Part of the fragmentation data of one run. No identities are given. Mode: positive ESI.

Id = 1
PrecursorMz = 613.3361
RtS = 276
ProductMz I
613.3303  100
611.8326  6
611.3017  20
610.8278  14
610.3257  23
593.8400  7
593.3347  10
584.3301  6
581.3495  5
508.2888  7
413.2133  6
351.2578  5
317.1722  5
303.1853  6
259.1571  8
227.1288  5
216.1304  9
215.1283  59
209.1279  5
199.1292  5
199.0923  5
189.1142  10
177.1138  6
133.0873  8
125.0986  9
121.1002  5
121.0751  5
89.0610   5

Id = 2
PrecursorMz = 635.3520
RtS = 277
ProductMz I
635.3451  100
633.3608  42
632.8520  19
632.3363  23
631.8525  6
624.3420  7
615.3401  7
530.7941  6
518.8046  5
475.2589  6
426.2849  6
347.2049  11
335.2234  6
324.1383  6
319.2233  6
316.1970  6
303.1845  10
295.1606  6
217.1373  11
216.1295  14
215.1290  77
197.1167  8
189.1119  9
187.1336  7
177.1122  8
171.1156  5
166.0873  6
89.0587   7

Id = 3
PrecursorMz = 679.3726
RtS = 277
ProductMz I
679.3689  100
677.3983  18
676.8698  20
676.4363  4
676.3663  22
659.8868  7
641.3394  4
623.3398  3
579.3303  3
574.3221  4
442.2848  3
428.8902  4
407.2753  3
347.1777  3
337.1866  3
329.1990  3
254.1255  3
227.1322  3
216.1328  4
215.1269  43
189.1188  5
171.1038  8
151.1129  4
121.0837  4
101.0597  3
89.0532   3
87.0463   4
81.0681   3

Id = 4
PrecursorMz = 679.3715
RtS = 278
ProductMz I
679.3707  100
677.3900  31
676.8916  33
676.7150  6
676.3662  24
676.3080  5
671.3781  5
661.3791  5
659.4191  6
603.3292  5
596.3468  5
523.3093  7
353.2754  8
353.1907  6
339.2522  6
337.2333  7
261.2212  7
216.1258  5
215.1278  66
199.1347  6
189.1194  7
177.1125  5
173.1160  5
171.1400  11
171.1068  7
157.1257  5
133.0830  13
125.0974  9

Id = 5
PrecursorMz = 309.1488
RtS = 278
ProductMz I
309.1510  100
307.1909  23
307.1508  8
292.1968  8
291.1982  10
275.1958  10
267.1033  14
265.2827  9
255.1008  11
253.0932  10
249.1269  9
235.1002  10
235.0727  17
197.0520  10
193.1630  10
187.1138  10
178.0685  15
173.0969  9
165.0824  11
162.0670  20
157.0635  11
147.0415  23
139.0322  9
137.0590  13
133.0655  10
120.0508  13
107.0490  8
105.0689  9

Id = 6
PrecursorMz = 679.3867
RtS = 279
ProductMz I
677.8517  8
677.3900  52
676.8926  34
676.3535  44
675.4002  10
574.3279  10
572.2540  8
537.2917  13
435.2541  10
375.1915  8
361.7061  8
353.1978  8
347.2099  9
339.1993  8
333.2071  7
328.1318  9
293.1703  8
273.1429  8
216.1431  7
216.1213  7
215.1300  100
202.1165  8
199.1348  10
179.1195  8
137.0995  11
133.0872  14
121.0975  11
89.0602   14

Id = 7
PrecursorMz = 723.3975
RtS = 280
ProductMz I
723.3914  100
721.8822  20
721.4284  49
720.9164  28
720.4650  12
720.4017  31
719.8810  9
719.4484  11
719.3914  11
712.9202  13
712.3956  13
711.3906  11
703.3964  16
673.4070  9
581.3067  10
579.3550  12
563.2906  9
366.2119  12
347.2104  10
319.1829  11
305.1808  9
221.1480  17
215.1288  81
199.1338  15
184.0726  13
139.1012  9
137.0624  9
89.0593   11

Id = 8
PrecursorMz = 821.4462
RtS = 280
ProductMz I
821.4520  100
819.4414  17
818.9872  10
818.5184  8
818.4555  14
817.9625  13
817.4532  14
802.4614  8
796.4055  8
629.2320  8
568.0516  8
540.2925  7
531.2742  10
507.2278  7
493.2803  8
461.2343  10
450.7025  8
450.5291  10
448.2013  8
421.2124  9
417.1819  9
251.1736  8
217.0526  8
215.1258  12
199.1327  12
136.0833  9
125.0985  16
115.0770  8

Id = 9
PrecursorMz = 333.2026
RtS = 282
ProductMz I
333.2002  100
331.1879  21
314.1359  7
313.2396  9
298.1920  9
294.1416  9
287.1875  7
275.1207  7
268.0481  9
267.0716  7
257.2132  7
253.1161  8
242.2418  14
241.0191  7
232.0080  7
229.0733  7
225.1069  12
223.0921  11
223.0300  7
203.1302  9
197.1199  10
155.0863  9
151.1158  14
151.0948  15
149.0946  7
147.1076  9
132.9593  7
121.0603  7

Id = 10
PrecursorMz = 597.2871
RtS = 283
ProductMz I
597.2916  100
595.3460  10
595.3155  12
595.0046  3
594.3529  6
594.3085  6
594.2590  3
586.8506  2
579.3542  4
577.3455  3
536.8451  4
437.2156  5
424.2024  4
409.1858  3
401.2199  4
321.2377  4
319.0431  2
280.2038  3
215.1312  7
213.1092  6
211.0922  9
201.1167  3
177.1160  3
163.0282  2
153.0852  3
143.1084  3
133.0876  7
89.0617   5

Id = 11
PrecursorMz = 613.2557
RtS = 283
ProductMz I
613.2554  87
611.3403  100
610.8613  14
610.8207  17
610.4003  14
610.3069  53
595.3658  15
595.3201  18
594.3417  15
587.3564  13
562.3284  18
551.3022  13
511.2084  13
453.1768  12
425.1582  14
297.1142  12
293.1791  12
269.1371  20
259.1555  18
228.1310  25
215.1274  25
199.1328  39
195.0918  21
185.1190  34
171.1027  31
163.1170  17
143.1081  24
133.0873  19

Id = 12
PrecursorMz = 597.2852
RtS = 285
ProductMz I
597.2910  100
595.3179  12
594.2858  4
588.8224  5
567.3030  6
560.3394  4
486.7724  4
437.2089  4
429.2103  4
423.1993  6
410.1890  5
409.1758  6
337.2726  4
327.1899  4
313.1799  4
297.1647  4
270.1438  4
250.1310  4
243.1643  4
229.1448  4
203.1385  4
199.1335  8
197.0925  4
133.0813  6
127.1127  4
127.0697  4
125.0929  7
89.0611   6

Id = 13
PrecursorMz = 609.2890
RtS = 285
ProductMz I
609.2859  100
607.3481  21
607.3062  15
607.2717  21
606.8262  16
606.4051  18
606.3307  34
605.8284  12
602.3753  12
598.8149  12
591.3907  11
423.2038  15
402.7314  11
371.2122  10
321.2457  11
312.1781  15
255.1546  14
245.0689  14
233.0725  11
227.1263  11
221.1260  13
215.1295  15
163.1137  13
145.0988  12
133.0884  18
109.0613  11
99.0820   12
89.0592   16

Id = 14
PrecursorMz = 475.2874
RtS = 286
ProductMz I
475.2881  100
473.7636  2
473.3553  2
473.3044  7
473.2501  8
457.2262  2
457.1860  2
455.2755  2
449.1378  2
447.7540  2
439.2881  2
420.7193  2
368.1823  2
331.1180  2
303.1792  2
293.2097  2
291.2064  2
290.1768  2
263.1340  2
253.1866  2
233.0719  2
171.1347  3
139.1127  2
133.0876  4
131.0840  2
127.1139  3
107.0854  2
89.0578   2

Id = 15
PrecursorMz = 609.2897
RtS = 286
ProductMz I
609.2925  100
607.3126  41
607.2227  12
606.8397  11
606.4006  10
606.3358  29
605.7972  12
602.3604  9
601.3389  11
590.3327  10
571.3497  10
568.3413  10
521.1064  11
379.1884  10
333.2042  9
289.1704  18
259.1342  10
227.1325  10
227.0635  13
215.1264  18
199.1337  11
195.1560  11
189.1112  11
177.1139  13
125.0966  13
107.0844  10
95.0872   9
87.0456   12

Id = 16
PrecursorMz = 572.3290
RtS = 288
ProductMz I
572.3302  100
570.3196  51
569.8262  36
569.3260  69
557.3012  20
555.3295  15
543.3049  17
535.3002  13
381.1793  12
369.2222  10
323.2568  14
291.2012  10
289.1449  10
269.1594  14
259.1386  13
247.1255  12
227.1438  15
215.1244  27
205.1129  11
199.1303  42
197.1521  12
189.1095  21
177.1173  10
172.1417  18
171.1392  32
155.1071  17
133.0830  13
89.0606   23

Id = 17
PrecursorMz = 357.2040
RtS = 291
ProductMz I
357.2057  100
355.2596  10
339.1559  5
311.1214  5
296.2192  6
296.1565  6
279.9852  5
279.2330  7
269.1909  8
257.0348  6
250.1348  5
243.2997  6
241.0752  8
235.1693  6
227.0554  6
224.1727  5
215.1659  6
195.0840  6
188.9872  7
185.1296  6
169.1051  5
155.1042  6
141.0677  5
132.0151  5
131.0483  6
115.9629  5
107.0817  4
95.0832   6

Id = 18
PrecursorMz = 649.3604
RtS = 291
ProductMz I
649.3574  100
647.3967  38
647.3485  36
647.2678  11
646.8624  34
646.4329  25
646.3559  34
642.3749  8
606.3116  8
595.2430  9
591.3551  8
567.8793  10
396.2376  9
334.2178  11
289.0913  8
273.1438  10
227.1292  11
216.1408  10
215.1272  23
213.1092  8
199.1323  37
197.1070  15
191.0740  9
189.0851  10
171.1395  18
133.0878  9
125.0997  9
98.1049   9

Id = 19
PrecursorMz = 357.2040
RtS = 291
ProductMz I
357.2054  100
355.2523  17
339.2634  7
337.2227  7
325.2392  9
306.1404  7
281.1541  9
280.1668  10
277.1763  9
276.1024  7
264.2447  7
263.0759  8
245.1827  11
219.1202  7
187.1395  12
167.0947  10
154.0917  8
151.1489  7
146.0597  7
127.0555  7
123.0802  8
114.1030  9
109.1028  7
107.0830  10
106.0653  9
105.0720  7
88.0776   7
81.0701   8

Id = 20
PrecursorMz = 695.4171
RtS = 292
ProductMz I
695.4193  97
693.8828  86
693.3924  100
693.3121  13
693.2716  12
692.8952  22
692.4000  22
691.3942  16
599.3381  10
568.3151  13
550.6528  10
540.3222  9
506.2619  9
439.2860  11
375.2108  14
255.2162  9
243.1527  9
239.1648  12
237.1002  14
227.1270  13
215.1260  33
199.1318  24
195.1427  9
189.1181  13
160.0515  10
133.0849  11
125.0968  14
83.0942   9

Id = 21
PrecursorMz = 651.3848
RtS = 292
ProductMz I
651.3932  68
649.8643  31
649.3593  100
648.8619  6
648.3591  10
647.8549  8
631.3255  7
625.3570  6
552.3333  6
532.2778  6
356.2272  8
349.1901  6
335.1947  8
327.1187  6
326.6880  6
323.2672  12
295.1695  6
271.1566  7
256.1132  6
252.1809  6
215.1285  13
201.1183  7
200.1403  9
199.1343  16
191.1421  7
181.1040  7
165.0915  7
133.0840  9

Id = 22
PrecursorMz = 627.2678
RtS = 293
ProductMz I
627.2713  87
625.3391  51
625.0514  23
625.0151  16
624.8322  21
624.3365  16
624.0308  100
623.6853  12
622.0285  15
591.3076  12
457.1847  12
453.1857  14
439.1701  16
431.2056  13
263.0769  21
261.1548  12
245.0661  15
231.0527  30
227.1333  25
225.1467  13
224.9750  11
215.1257  19
213.1507  11
213.0531  11
207.0595  14
185.9443  11
133.0887  12
125.0947  20

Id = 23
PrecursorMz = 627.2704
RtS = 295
ProductMz I
627.2648  95
625.3284  44
625.0366  22
624.8625  12
624.3093  77
624.0346  100
623.3006  16
623.0323  15
533.3413  15
477.9953  15
439.2207  12
432.2373  11
397.2354  13
321.2425  17
313.1754  11
263.0810  20
245.0643  13
241.1461  17
227.9702  12
227.1319  16
215.1245  16
215.0562  11
213.1137  15
189.0402  15
179.1086  12
133.0895  13
125.0555  11
89.0635   12

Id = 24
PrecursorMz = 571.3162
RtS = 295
ProductMz I
569.3347  100
568.8346  9
568.7889  13
568.3300  37
564.8529  12
564.3108  10
555.3191  13
553.3331  14
537.2932  11
490.2248  9
418.2199  10
401.2179  13
397.1498  10
381.2405  12
298.9896  10
293.2160  10
245.1572  11
239.1631  14
227.1302  42
213.1172  9
211.0889  11
199.1336  19
189.0410  10
141.0866  10
126.0875  9
125.0921  11
124.0424  9
89.0572   12

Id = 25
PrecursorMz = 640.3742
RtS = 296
ProductMz I
638.3506  90
638.3036  35
637.4088  42
637.3135  57
626.3749  40
620.3661  31
619.3677  31
578.3092  71
541.3124  35
514.2817  30
475.3053  49
442.7477  35
416.2517  33
377.1494  32
337.2437  32
323.2612  33
279.1701  31
243.1594  33
239.1667  52
231.1621  35
227.1569  41
227.1304  39
215.1270  100
199.1335  36
155.1028  46
143.1066  52
127.1136  45
89.0595   60

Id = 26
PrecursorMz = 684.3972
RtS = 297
ProductMz I
684.4003  100
682.8687  14
682.4116  19
682.3588  35
681.8905  22
681.3615  42
681.2946  17
680.8746  16
672.8823  10
663.3809  9
646.8937  9
617.3367  9
537.2844  11
508.2943  9
493.2395  12
311.1948  9
311.1641  9
251.0748  10
239.1634  18
233.0789  12
227.1230  10
224.1363  14
221.1407  10
216.1300  18
215.1266  28
209.1557  10
177.1101  20
133.0863  16

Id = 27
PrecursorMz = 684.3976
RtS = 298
ProductMz I
684.3939  100
682.8483  11
682.4171  19
682.3636  20
681.9008  19
681.3559  33
680.9178  9
677.8931  9
649.8848  9
623.3739  9
605.3491  9
585.3350  9
493.2486  8
427.3321  10
321.2389  15
315.1821  8
309.2168  9
295.2280  11
277.2116  15
239.1637  17
231.1232  12
215.1247  23
211.0972  10
199.1357  17
169.1193  9
151.0782  12
133.0880  10
89.0615   23

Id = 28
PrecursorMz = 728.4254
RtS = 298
ProductMz I
728.4254  100
726.9078  14
726.4462  18
726.4096  21
725.9457  36
725.5035  14
725.4180  21
725.3040  9
707.3629  9
647.3576  9
618.8120  8
564.8073  9
539.2972  9
475.7161  8
361.1983  9
347.1364  10
343.1831  11
339.1911  10
338.2262  9
323.2488  8
277.2174  13
239.1635  10
215.1284  41
187.1316  9
155.1077  9
135.1219  11
133.0852  11
89.0593   10

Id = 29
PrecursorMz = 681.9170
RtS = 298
ProductMz I
680.4029  48
680.3549  35
679.9026  36
679.4649  79
679.3835  67
679.3200  52
678.8777  34
678.3885  24
670.3722  20
664.1516  21
662.4402  21
661.3251  20
605.8482  20
605.3720  20
581.3559  23
511.9692  21
453.3014  20
373.1398  27
323.2523  25
283.1773  21
267.1228  23
229.0911  19
215.1267  100
199.1322  23
159.1071  20
151.0777  29
123.0103  19
101.0594  20

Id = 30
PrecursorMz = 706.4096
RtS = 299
ProductMz I
706.4093  100
704.9073  21
704.4281  40
703.9072  20
703.4040  47
703.3313  13
702.8837  13
685.4071  16
678.4172  12
673.4260  10
669.3641  11
632.3704  11
624.3499  11
607.3423  11
481.2704  10
460.2634  12
321.2435  15
317.1768  11
295.2204  10
277.2194  10
260.1608  10
239.1606  14
233.0678  11
215.1262  33
201.1101  11
199.1308  30
189.1149  15
89.0581   12

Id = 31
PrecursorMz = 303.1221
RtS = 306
ProductMz I
301.2196  8
301.1772  5
287.1305  6
286.2467  7
284.2101  5
281.1245  9
274.1310  9
261.0894  7
260.1341  7
258.1314  8
256.2211  6
255.2150  10
251.0860  6
248.0558  6
243.8599  5
239.1218  7
227.0556  5
211.0217  5
204.9470  8
191.1052  5
184.1046  5
182.0918  8
171.0831  6
163.1145  5
161.0625  6
121.0649  100
98.1038   6
94.0491   9

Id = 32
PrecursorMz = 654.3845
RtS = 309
ProductMz I
652.8304  12
652.3528  36
651.8766  19
651.3976  20
651.3419  100
639.3682  13
637.3082  14
634.8613  11
628.3129  12
623.3443  10
567.3057  12
503.9769  13
395.2144  11
373.1957  9
369.1959  11
343.1324  13
303.1823  11
275.2049  11
271.1626  15
251.0800  12
243.1177  10
235.1408  14
231.1362  13
215.1258  43
199.1317  21
177.1050  15
153.0910  10
89.0585   20

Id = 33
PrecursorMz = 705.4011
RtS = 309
ProductMz I
705.3941  100
703.8891  20
703.4156  76
702.8788  44
702.4005  51
701.8985  23
701.4238  17
681.4019  17
680.3750  19
668.3561  15
612.3733  17
542.3149  14
407.2304  23
395.2421  20
394.2165  15
381.2402  14
347.2058  14
347.1523  15
343.1931  21
335.2162  14
335.1896  14
247.1203  16
223.1027  16
215.1274  90
199.1284  24
187.1164  18
177.1118  18
167.1041  16

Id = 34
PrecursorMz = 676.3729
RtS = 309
ProductMz I
676.3795  100
674.3768  26
674.1558  12
673.8763  21
673.8137  12
673.3843  60
672.8717  16
669.8853  14
591.8210  11
586.3156  14
519.2790  24
468.2784  12
397.2257  12
339.2499  11
335.2324  13
311.2319  12
303.1833  20
276.1639  14
259.2038  12
215.1276  79
209.1112  11
199.1331  25
189.1199  13
133.0847  19
127.0771  16
117.0880  16
89.0603   36
83.0436   11

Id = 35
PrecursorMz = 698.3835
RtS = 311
ProductMz I
698.3923  100
696.3852  53
695.8892  27
695.4669  21
695.4061  57
694.8905  14
683.4197  15
680.3901  19
621.3752  15
619.8924  15
396.9241  15
389.1945  21
355.2532  18
339.2532  14
335.2194  28
321.2407  17
277.2113  15
267.1388  14
227.1312  21
216.1362  16
215.1265  78
213.0463  14
207.0595  14
201.1142  14
189.1180  14
177.1049  15
168.1118  18
133.0856  28

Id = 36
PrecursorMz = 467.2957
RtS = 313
ProductMz I
467.2991  100
465.2865  18
465.2496  6
465.2114  4
464.3015  6
457.2326  6
423.2598  4
421.1826  4
408.1118  4
397.2943  4
354.1841  4
327.2384  6
318.1620  4
307.1072  6
293.2143  5
291.0070  4
287.1526  4
280.2565  5
245.1512  4
245.0640  4
191.1113  5
187.0732  4
165.1362  4
160.1142  4
151.0371  19
97.0643   6
89.0551   5
87.0350   4

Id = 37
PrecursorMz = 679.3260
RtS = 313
ProductMz I
679.3323  100
677.4150  40
677.3779  43
676.8893  21
676.4423  23
676.3905  30
675.9155  12
675.3629  10
672.3945  9
642.3402  9
469.2487  10
466.2418  9
463.2300  10
434.7561  10
397.2190  13
378.1446  9
351.2079  10
307.1534  9
277.1460  9
250.1685  9
215.1306  33
199.1364  26
191.1071  11
184.0726  26
177.1096  10
133.0853  27
97.1009   13
87.0422   12

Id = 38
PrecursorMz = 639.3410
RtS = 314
ProductMz I
639.3395  100
637.3946  37
637.3365  27
636.8939  14
636.3705  11
633.3488  9
628.3331  10
603.3319  9
578.3547  9
453.2273  9
451.2293  18
437.2157  10
375.1087  9
329.2050  9
323.2512  10
321.2483  10
249.2245  9
239.1680  9
227.1341  9
216.1308  9
215.1263  14
213.1101  10
207.1431  9
183.1119  11
133.0862  9
125.0983  9
121.0741  11
89.0584   16

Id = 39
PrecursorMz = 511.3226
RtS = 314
ProductMz I
511.3257  100
509.8096  5
509.2906  23
508.8433  4
508.8184  4
508.2955  7
495.3426  6
491.3268  6
489.2902  4
457.3026  4
442.7517  4
400.7322  5
385.1816  4
353.1911  4
343.2000  4
337.2052  4
332.1646  4
279.2357  4
277.1591  4
273.1744  4
251.1371  4
195.1742  4
195.1255  4
148.0573  4
119.0895  6
109.0672  9
93.0689   4
89.0595   6

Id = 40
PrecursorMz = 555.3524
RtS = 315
ProductMz I
555.3478  100
553.8509  4
553.7983  5
553.3441  20
552.3265  17
552.2764  5
539.2898  4
535.3345  8
519.3221  6
445.7687  5
429.2430  6
337.2250  4
323.2534  5
315.1359  7
295.1022  5
265.0992  4
243.1415  6
236.2241  5
234.1477  7
224.1307  7
199.1313  8
174.0649  4
147.1115  5
145.1026  5
143.1020  5
133.0857  4
109.0668  5
89.0568   6

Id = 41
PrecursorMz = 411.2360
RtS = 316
ProductMz I
411.2327  100
409.3256  8
409.2483  8
408.3126  6
395.3250  8
393.2683  7
391.2957  6
382.3259  6
355.1906  6
321.1905  6
281.1600  6
279.2369  8
255.2220  13
255.1716  10
245.1515  7
239.1686  6
233.0349  7
229.2110  6
223.1493  6
213.1688  10
211.1471  10
183.1033  7
163.1384  6
157.1064  8
149.0959  12
125.0589  8
121.1052  8
93.0688   6

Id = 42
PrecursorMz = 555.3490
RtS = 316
ProductMz I
555.3499  100
553.8283  8
553.3304  32
552.3124  6
539.3267  6
535.3650  7
522.3831  6
517.3037  6
511.3401  7
491.7737  6
420.1657  7
371.2448  8
367.2175  6
353.2862  6
336.1782  7
323.2570  15
277.1256  6
243.1181  5
242.1530  6
239.1587  6
199.1301  8
197.1517  6
183.0756  5
175.0901  6
173.1356  5
170.0789  6
144.0767  7
89.0608   8

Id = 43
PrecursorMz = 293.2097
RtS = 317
ProductMz I
293.2087  100
285.1479  7
277.2138  16
276.1924  9
275.2050  11
275.1340  7
259.1529  7
249.0139  8
243.0817  9
237.1425  8
229.0018  12
195.1439  9
193.0206  8
189.1113  9
189.0666  7
175.1088  7
163.0737  7
158.0769  10
158.0609  10
152.0421  6
151.1109  9
149.1374  9
139.1335  10
129.0449  10
117.0667  10
109.1077  16
97.0707   9
83.0899   7

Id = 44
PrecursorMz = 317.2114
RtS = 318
ProductMz I
317.2126  100
302.1868  13
301.2949  11
300.2883  18
300.0609  11
299.2068  16
281.2411  17
271.2001  10
253.2439  11
253.2001  19
243.2095  14
239.1818  10
227.1811  11
225.0424  20
221.2262  11
215.1499  17
211.1643  12
185.0676  11
178.0745  12
171.1029  10
163.1110  22
138.1340  11
135.1198  17
124.1204  14
113.9609  10
96.0890   14
95.0895   11
83.0853   18

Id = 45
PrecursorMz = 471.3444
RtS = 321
ProductMz I
469.7960  38
469.3084  68
453.3394  81
423.1744  69
411.3276  67
405.1643  100
402.2210  23
387.1455  29
384.2936  27
351.1259  29
317.1984  33
306.1859  24
300.1880  25
285.1816  46
281.1532  28
271.2075  25
256.1652  29
251.0884  30
227.0930  29
215.1462  24
213.0967  23
208.1504  32
196.0586  23
191.0588  27
184.1453  23
184.0707  23
137.1288  54
133.0842  26

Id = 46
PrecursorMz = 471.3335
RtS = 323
ProductMz I
471.3293  100
469.3249  14
468.3027  12
453.3377  34
451.3273  7
446.1866  9
435.3294  12
428.1757  19
425.3468  9
423.1790  12
406.1617  7
405.1609  21
371.2095  7
351.1306  6
330.2453  6
329.2344  6
323.2555  6
317.2110  7
299.2100  9
249.1513  6
212.1223  7
199.1338  8
188.1196  6
187.1511  6
173.1333  7
143.1083  6
107.0871  6
87.0458   8

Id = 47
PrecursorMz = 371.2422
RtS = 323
ProductMz I
371.2460  100
369.2965  9
369.2208  8
369.0190  10
367.2600  9
353.2673  10
310.1874  12
299.2061  13
291.1945  9
287.9395  9
277.2227  12
273.0915  8
251.1322  10
244.2001  9
243.1301  8
218.1279  8
189.1133  20
189.0390  9
181.0770  9
171.1110  12
160.0269  13
127.1093  12
127.0664  8
125.0967  24
120.0891  10
107.0851  9
106.0780  11
97.1013   16

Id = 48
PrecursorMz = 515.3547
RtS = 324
ProductMz I
515.3577  100
513.3381  39
512.3367  20
501.2668  6
499.3278  6
496.7998  6
471.1633  6
453.3217  7
432.2340  6
411.2211  6
409.2534  6
374.2427  6
357.1645  6
337.1703  7
329.1933  6
323.2567  6
305.1779  6
269.2272  6
265.1139  7
264.2371  6
263.2364  14
222.1594  5
214.1394  5
199.1740  7
161.0924  6
133.0910  7
120.0605  7
83.0857   6

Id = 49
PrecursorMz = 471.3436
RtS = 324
ProductMz I
469.3162  100
469.2509  19
468.3276  16
455.3545  17
454.3409  21
453.3233  32
443.2372  17
432.2642  16
428.1748  19
423.1737  64
405.1588  41
397.7408  18
387.1487  25
369.1496  26
343.2424  16
315.2088  18
247.1629  21
227.1125  16
225.2777  16
181.1161  16
177.1167  25
163.1152  21
159.1183  21
137.1283  18
134.0629  17
125.0988  19
104.1061  25
99.0889   16

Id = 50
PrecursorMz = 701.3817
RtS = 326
ProductMz I
701.3726  100
699.4036  18
698.9200  16
698.4259  11
698.3687  12
697.9111  7
682.3936  10
674.4147  5
654.3759  5
593.3436  5
581.3461  4
579.4213  4
541.3088  5
539.3065  8
524.2791  5
409.1561  6
407.1982  6
314.1754  5
263.0756  5
251.1421  4
217.1629  5
215.1257  10
199.1313  5
181.1278  5
147.0959  7
133.0961  6
89.0588   7
87.0429   5

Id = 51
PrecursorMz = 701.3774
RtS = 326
ProductMz I
701.3743  100
699.4097  30
698.9062  14
698.4204  24
698.3764  13
697.9036  13
697.4166  6
684.4093  5
682.4228  5
541.3096  5
539.3296  7
531.2977  6
515.2910  4
414.3086  4
339.2534  6
325.2655  6
303.1833  5
295.1614  6
293.2092  6
215.1273  9
199.1382  8
191.1172  6
185.0933  5
177.1178  6
163.1159  5
149.0935  7
133.0849  8
121.0709  4
